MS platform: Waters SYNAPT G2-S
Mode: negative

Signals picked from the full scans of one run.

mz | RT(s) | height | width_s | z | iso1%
238.073 | 500 | 2.8e2 | 41 | - | -
437.212 | 500 | 1.7e2 | 33 | - | -
181.991 | 500 | 1.4e2 | 25 | - | -
148.940 | 500 | 1.4e2 | 31 | - | -
449.247 | 504 | 1.2e3 | 20 | - | -
271.063 | 504 | 8.6e2 | 31 | - | -
102.949 | 504 | 6.3e2 | 124 | - | -
275.024 | 504 | 3.3e2 | 49 | - | -
398.862 | 504 | 2.6e2 | 40 | - | -
275.884 | 504 | 2.2e2 | 41 | - | -
146.923 | 508 | 3.4e2 | 51 | - | -
240.910 | 508 | 2.7e2 | 73 | - | -
573.170 | 512 | 1.5e3 | 20 | - | -
271.224 | 512 | 8.8e2 | 20 | - | -
473.273 | 512 | 5.6e2 | 43 | - | -
312.170 | 512 | 4.0e2 | 40 | - | -
349.201 | 512 | 3.6e2 | 20 | - | -
280.113 | 512 | 2.2e2 | 20 | - | -
311.166 | 516 | 8.9e2 | 93 | - | -
532.859 | 516 | 2.0e2 | 44 | - | -
333.131 | 516 | 1.9e2 | 28 | - | -
321.207 | 519 | 4.1e2 | 33 | - | -
166.910 | 519 | 2.4e2 | 69 | - | -
381.226 | 519 | 2.3e2 | 31 | - | -
168.990 | 519 | 1.7e2 | 36 | - | -
196.904 | 519 | 1.6e2 | 41 | - | -
313.235 | 524 | 7.0e2 | 20 | - | -
325.196 | 524 | 2.7e2 | 21 | - | -
354.824 | 524 | 1.2e2 | 68 | - | -
243.195 | 528 | 8.2e2 | 31 | - | -
343.244 | 528 | 6.4e2 | 16 | - | -
365.227 | 528 | 3.8e2 | 48 | - | -
330.895 | 528 | 2.3e2 | 100 | - | -
174.864 | 528 | 2.3e2 | 92 | - | -
250.838 | 528 | 1.9e2 | 25 | - | -
269.210 | 532 | 7.5e2 | 64 | - | -
257.210 | 536 | 5.8e2 | 25 | - | -
309.171 | 540 | 6.2e2 | 88 | - | -
283.225 | 540 | 5.6e2 | 53 | - | -
255.195 | 540 | 4.0e2 | 43 | - | -
407.181 | 544 | 4.2e2 | 61 | - | -
264.158 | 547 | 1.3e3 | 15 | - | -
295.224 | 547 | 3.6e2 | 68 | - | -
321.208 | 547 | 2.4e2 | 32 | - | -
411.235 | 547 | 2.0e2 | 23 | - | -
297.240 | 552 | 1.4e3 | 23 | - | -
377.264 | 552 | 4.6e2 | 28 | - | -
353.194 | 552 | 4.2e2 | 113 | - | -
165.041 | 552 | 3.4e2 | 40 | - | -
157.930 | 552 | 1.9e2 | 25 | - | -
328.900 | 556 | 7.2e2 | 72 | - | -
309.142 | 556 | 6.5e2 | 12 | - | -
421.219 | 556 | 4.3e2 | 48 | - | -
616.816 | 556 | 4.1e2 | 68 | - | -
279.161 | 556 | 3.0e2 | 101 | - | -
398.882 | 556 | 2.7e2 | 64 | - | -
378.270 | 556 | 2.7e2 | 52 | - | -
285.241 | 560 | 4.6e2 | 28 | - | -
464.868 | 560 | 3.5e2 | 53 | - | -
530.856 | 560 | 2.8e2 | 28 | - | -
396.885 | 564 | 8.0e2 | 33 | - | -
146.938 | 564 | 6.8e2 | 61 | - | -
195.904 | 564 | 5.6e2 | 40 | - | -
614.814 | 564 | 3.8e2 | 45 | - | -
260.914 | 564 | 3.2e2 | 84 | - | -
102.957 | 569 | 1.4e3 | 233 | - | -
410.854 | 569 | 1.1e3 | 60 | - | -
326.899 | 569 | 1.1e3 | 53 | - | -
394.884 | 569 | 9.7e2 | 50 | - | -
377.267 | 569 | 8.1e2 | 68 | - | -
258.913 | 569 | 5.8e2 | 57 | - | -
177.902 | 569 | 5.0e2 | 37 | - | -
187.941 | 569 | 4.0e2 | 35 | - | -
376.899 | 569 | 3.3e2 | 32 | - | -
101.941 | 569 | 2.5e2 | 52 | - | -
614.803 | 569 | 2.2e2 | 37 | - | -
431.185 | 572 | 1.5e3 | 57 | - | -
190.927 | 572 | 1.0e3 | 60 | - | -
114.934 | 572 | 9.4e2 | 70 | - | -
216.852 | 572 | 9.1e2 | 40 | - | -
272.880 | 572 | 7.3e2 | 32 | - | -
678.788 | 572 | 5.7e2 | 117 | - | -
104.954 | 572 | 5.1e2 | 41 | - | -
462.869 | 572 | 4.9e2 | 37 | - | -
332.840 | 572 | 4.7e2 | 70 | - | -
578.769 | 572 | 4.5e2 | 52 | - | -
656.871 | 572 | 4.3e2 | 53 | - | -
316.869 | 572 | 4.2e2 | 28 | - | -
264.856 | 572 | 4.1e2 | 24 | - | -
682.792 | 572 | 3.6e2 | 73 | - | -
209.077 | 572 | 3.3e2 | 52 | - | -
217.852 | 572 | 3.3e2 | 40 | - | -
830.724 | 572 | 3.1e2 | 43 | - | -
834.666 | 572 | 3.1e2 | 41 | - | -
664.814 | 572 | 2.8e2 | 48 | - | -
150.056 | 572 | 2.1e2 | 28 | - | -
821.740 | 572 | 1.6e2 | 33 | - | -
494.812 | 576 | 8.3e2 | 78 | 1 | 22
510.786 | 576 | 6.1e2 | 68 | - | -
546.825 | 576 | 6.0e2 | 37 | - | -
698.768 | 576 | 5.3e2 | 53 | - | -
630.781 | 576 | 5.2e2 | 65 | - | -
307.155 | 576 | 4.5e2 | 24 | - | -
662.814 | 576 | 4.4e2 | 80 | - | -
300.806 | 576 | 3.8e2 | 61 | - | -
294.827 | 576 | 3.8e2 | 37 | - | -
275.883 | 576 | 3.7e2 | 88 | - | -
814.749 | 576 | 3.2e2 | 25 | - | -
284.838 | 576 | 2.8e2 | 48 | - | -
195.063 | 576 | 2.4e2 | 20 | - | -
379.262 | 576 | 2.3e2 | 28 | - | -
348.812 | 576 | 2.3e2 | 45 | - | -
171.945 | 576 | 1.8e2 | 48 | - | -
491.350 | 576 | 1.8e2 | 43 | - | -
748.685 | 576 | 1.7e2 | 37 | - | -
358.841 | 580 | 1.0e3 | 61 | - | -
118.927 | 580 | 7.3e2 | 60 | - | -
808.815 | 580 | 7.1e2 | 56 | - | -
256.844 | 580 | 6.6e2 | 37 | - | -
562.798 | 580 | 6.5e2 | 57 | - | -
478.838 | 580 | 5.9e2 | 76 | - | -
798.705 | 580 | 5.9e2 | 52 | - | -
646.755 | 580 | 5.2e2 | 61 | - | -
714.744 | 580 | 4.8e2 | 33 | - | -
199.850 | 580 | 4.4e2 | 45 | - | -
772.699 | 580 | 4.4e2 | 37 | - | -
500.836 | 580 | 4.2e2 | 33 | - | -
154.947 | 580 | 3.7e2 | 136 | - | -
818.766 | 580 | 3.5e2 | 45 | - | -
176.894 | 580 | 3.3e2 | 108 | - | -
121.030 | 580 | 2.6e2 | 68 | - | -
453.917 | 580 | 2.3e2 | 32 | - | -
244.079 | 580 | 1.9e2 | 72 | - | -
830.653 | 580 | 1.8e2 | 60 | - | -
206.896 | 584 | 1.2e3 | 73 | - | -
290.856 | 584 | 6.7e2 | 48 | - | -
782.727 | 584 | 6.5e2 | 61 | - | -
239.834 | 584 | 4.7e2 | 28 | - | -
442.799 | 584 | 4.7e2 | 78 | - | -
730.712 | 584 | 4.3e2 | 85 | - | -
798.693 | 584 | 4.1e2 | 37 | - | -
100.925 | 584 | 4.0e2 | 65 | - | -
724.854 | 584 | 3.9e2 | 57 | - | -
528.841 | 584 | 3.8e2 | 104 | - | -
654.782 | 584 | 3.2e2 | 32 | - | -
322.793 | 584 | 3.2e2 | 56 | - | -
846.638 | 584 | 3.1e2 | 28 | - | -
128.035 | 584 | 2.9e2 | 68 | - | -
138.910 | 584 | 2.8e2 | 61 | - | -
794.691 | 584 | 2.2e2 | 48 | - | -
172.941 | 584 | 1.9e2 | 116 | - | -
804.739 | 584 | 1.6e2 | 37 | - | -
306.820 | 589 | 9.2e2 | 65 | - | -
416.866 | 589 | 8.1e2 | 28 | - | -
704.795 | 589 | 5.2e2 | 20 | - | -
578.857 | 589 | 4.1e2 | 53 | - | -
814.763 | 589 | 3.8e2 | 28 | - | -
254.807 | 589 | 2.6e2 | 41 | - | -
704.712 | 589 | 2.2e2 | 85 | - | -
191.054 | 589 | 2.2e2 | 33 | - | -
626.784 | 589 | 2.2e2 | 28 | - | -
768.694 | 589 | 2.0e2 | 33 | - | -
732.719 | 589 | 2.0e2 | 23 | - | -
672.844 | 592 | 9.7e2 | 88 | - | -
594.831 | 592 | 7.0e2 | 35 | - | -
824.781 | 592 | 5.0e2 | 40 | - | -
714.739 | 592 | 4.9e2 | 85 | - | -
184.915 | 592 | 4.1e2 | 73 | - | -
264.853 | 592 | 3.5e2 | 61 | - | -
714.829 | 592 | 2.5e2 | 48 | - | -
716.741 | 592 | 2.4e2 | 32 | - | -
784.729 | 592 | 2.1e2 | 36 | - | -
238.833 | 597 | 1.4e3 | 65 | - | -
426.827 | 597 | 8.5e2 | 57 | - | -
128.928 | 597 | 8.1e2 | 116 | - | -
432.186 | 597 | 7.9e2 | 45 | - | -
374.806 | 597 | 6.5e2 | 41 | - | -
433.183 | 597 | 5.3e2 | 52 | 1 | 30
510.872 | 597 | 4.8e2 | 57 | - | -
814.673 | 597 | 3.9e2 | 81 | - | -
778.717 | 597 | 3.6e2 | 48 | - | -
553.846 | 597 | 3.2e2 | 43 | - | -
596.829 | 597 | 3.1e2 | 85 | - | -
838.676 | 597 | 2.9e2 | 40 | - | -
307.820 | 597 | 2.5e2 | 28 | - | -
376.896 | 597 | 2.5e2 | 36 | - | -
636.791 | 597 | 2.0e2 | 37 | - | -
222.839 | 600 | 9.1e2 | 73 | 1 | 23
212.909 | 600 | 7.8e2 | 141 | - | -
720.759 | 600 | 6.0e2 | 28 | - | -
766.755 | 600 | 5.3e2 | 68 | - | -
662.727 | 600 | 3.8e2 | 60 | - | -
799.697 | 600 | 3.4e2 | 45 | - | -
594.741 | 600 | 3.2e2 | 41 | - | -
236.959 | 600 | 2.7e2 | 88 | - | -
296.867 | 600 | 2.7e2 | 28 | - | -
526.753 | 600 | 2.6e2 | 88 | - | -
840.679 | 600 | 2.3e2 | 52 | - | -
792.841 | 600 | 2.1e2 | 121 | - | -
644.741 | 600 | 1.9e2 | 35 | - | -
